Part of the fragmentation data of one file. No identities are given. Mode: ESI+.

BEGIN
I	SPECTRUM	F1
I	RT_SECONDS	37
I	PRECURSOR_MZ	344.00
mass | Rel. Int. [%]
118.018 | 13.1
196.991 | 10.6
198.987 | 9.7
211.031 | 8.4
227.005 | 68.5
229.016 | 15.9
231.035 | 8.8
245.025 | 12.0
326.097 | 100.0
327.089 | 8.5
END

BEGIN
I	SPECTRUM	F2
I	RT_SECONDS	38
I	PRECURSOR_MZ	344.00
mass | Rel. Int. [%]
118.027 | 13.5
196.986 | 9.5
198.984 | 8.2
211.023 | 8.7
227.010 | 62.3
229.021 | 16.4
231.035 | 8.1
245.025 | 10.9
326.091 | 100.0
327.086 | 8.7
END

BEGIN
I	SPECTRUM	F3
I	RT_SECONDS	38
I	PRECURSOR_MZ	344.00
mass | Rel. Int. [%]
118.026 | 13.2
196.980 | 9.6
198.982 | 8.1
211.022 | 8.4
227.008 | 61.4
229.019 | 16.1
231.035 | 7.8
245.026 | 10.8
326.092 | 100.0
327.090 | 8.8
END

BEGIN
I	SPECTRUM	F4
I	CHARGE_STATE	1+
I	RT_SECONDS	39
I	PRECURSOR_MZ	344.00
mass | Rel. Int. [%]
118.027 | 12.3
196.980 | 10.8
198.978 | 8.9
211.027 | 9.0
227.009 | 65.6
229.019 | 15.8
231.032 | 8.3
245.030 | 11.7
326.094 | 100.0
327.110 | 8.4
END

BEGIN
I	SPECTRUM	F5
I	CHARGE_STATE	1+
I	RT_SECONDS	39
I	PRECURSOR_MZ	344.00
mass | Rel. Int. [%]
118.025 | 12.3
196.998 | 11.9
199.002 | 11.1
211.055 | 12.8
227.009 | 78.5
229.027 | 15.9
231.028 | 11.1
245.041 | 12.6
326.110 | 100.0
327.109 | 9.3
END

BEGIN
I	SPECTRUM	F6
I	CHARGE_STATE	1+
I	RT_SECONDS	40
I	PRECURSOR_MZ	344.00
mass | Rel. Int. [%]
118.025 | 11.8
197.004 | 12.1
198.999 | 11.4
211.049 | 13.3
227.003 | 81.7
229.033 | 16.9
231.030 | 11.5
245.034 | 13.2
326.105 | 100.0
327.104 | 9.5
END

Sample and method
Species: Xenorhabdus nematophila
Acquired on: LTQ Velos
Sample: method: LTQ Velos LC-MS/MS
Project: desferrioxamine Xenorhabdus
Keywords: Xenorhabdus, Siderorophore, Desferrioxamine
Repository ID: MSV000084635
